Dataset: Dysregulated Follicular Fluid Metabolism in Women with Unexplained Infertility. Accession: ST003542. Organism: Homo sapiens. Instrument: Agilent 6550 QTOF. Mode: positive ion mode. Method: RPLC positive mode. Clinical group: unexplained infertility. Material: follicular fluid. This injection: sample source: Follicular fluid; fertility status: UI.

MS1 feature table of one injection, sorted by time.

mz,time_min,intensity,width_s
801.6066,15.56,1.6e3,70
573.4830,15.56,1.4e3,44
249.1805,15.63,5.4e3,267
284.2016,15.63,4.2e3,263
328.2260,15.63,3.7e3,19
791.6149,15.63,2.2e3,186
614.5616,15.63,1.6e3,174
233.1118,15.63,1.6e3,39
566.3138,15.63,1.4e3,42
923.4819,15.63,1.3e3,20
757.5471,15.68,5.9e3,206
141.9803,15.68,3.6e3,192
328.2059,15.68,2.7e3,19
554.4537,15.68,2.0e3,233
901.4988,15.68,1.8e3,160
902.5048,15.68,1.7e3,211
824.7570,15.68,1.3e3,66
532.3726,15.76,1.6e3,28
763.5896,15.82,9.0e3,187
420.2529,15.82,5.9e3,288
656.5730,15.82,2.8e3,267
164.1404,15.82,1.5e3,23
692.4115,15.82,1.4e3,46
486.2599,15.82,1.4e3,38
732.5435,15.87,8.3e3,202
836.6536,15.87,7.3e3,62
730.5326,15.87,2.7e3,231
179.1397,15.87,1.8e3,109
719.5674,15.87,1.8e3,89
822.4544,15.94,3.0e3,257
504.3365,15.94,2.0e3,32
497.4166,15.94,1.9e3,66
706.5266,15.94,1.9e3,160
289.1647,15.94,1.6e3,90
716.5368,15.94,1.6e3,192
754.5301,15.94,1.6e3,130
291.1608,15.94,1.5e3,39
644.4857,15.94,1.3e3,43
129.0946,16.02,4.1e3,237
422.3772,16.02,4.0e3,276
452.3873,16.02,3.4e3,292
376.2273,16.02,2.5e3,264
103.1291,16.02,1.6e3,34
158.0934,16.02,1.5e3,67
895.6160,16.02,1.3e3,27
558.2826,16.06,5.0e3,282
449.3008,16.06,1.5e3,61
554.5528,16.06,1.5e3,43
343.2902,16.06,1.3e3,50
385.3434,16.06,1.2e3,50
438.3714,16.13,2.5e3,267
202.1767,16.13,2.2e3,214
652.6613,16.13,1.9e3,145
969.4697,16.13,1.3e3,73
894.6148,16.13,1.3e3,54
770.6394,16.22,2.3e3,27
108.0788,16.26,9.9e3,321
624.6305,16.26,9.0e3,237
492.3095,16.26,7.4e3,277
478.2946,16.26,3.2e3,270
240.1764,16.26,2.5e3,218
646.3496,16.26,2.1e3,158
430.3956,16.26,1.8e3,16
135.0450,16.26,1.7e3,15
546.3903,16.33,3.9e3,273
722.5130,16.33,2.7e3,247
137.0936,16.33,1.8e3,50
756.6262,16.33,1.7e3,178
644.4855,16.33,1.6e3,20
127.0215,16.42,3.7e3,113
614.4747,16.42,2.6e3,260
149.0932,16.42,2.6e3,209
600.4597,16.42,1.9e3,253
658.5030,16.42,1.7e3,235
678.4679,16.42,1.6e3,33
285.1267,16.42,1.4e3,16
258.0142,16.42,1.4e3,22
239.1450,16.46,3.8e3,276
261.1271,16.46,3.3e3,253
199.9739,16.46,2.6e3,184
305.1525,16.46,2.5e3,245
283.1710,16.46,2.2e3,255
468.3831,16.46,2.2e3,249
485.3522,16.46,2.2e3,110
556.4342,16.46,2.2e3,256
443.3282,16.46,2.1e3,229
186.0620,16.46,2.0e3,62
411.1933,16.46,1.8e3,31
397.1785,16.46,1.8e3,185
670.4305,16.46,1.7e3,231
105.0679,16.46,1.6e3,64
628.4900,16.46,1.6e3,243
446.2474,16.46,1.6e3,16
257.1856,16.46,1.6e3,28
353.1514,16.46,1.5e3,32
526.4235,16.53,3.8e3,288
217.1016,16.53,3.5e3,250
482.3982,16.53,3.5e3,298
165.0880,16.53,2.5e3,272
344.2024,16.53,2.4e3,203
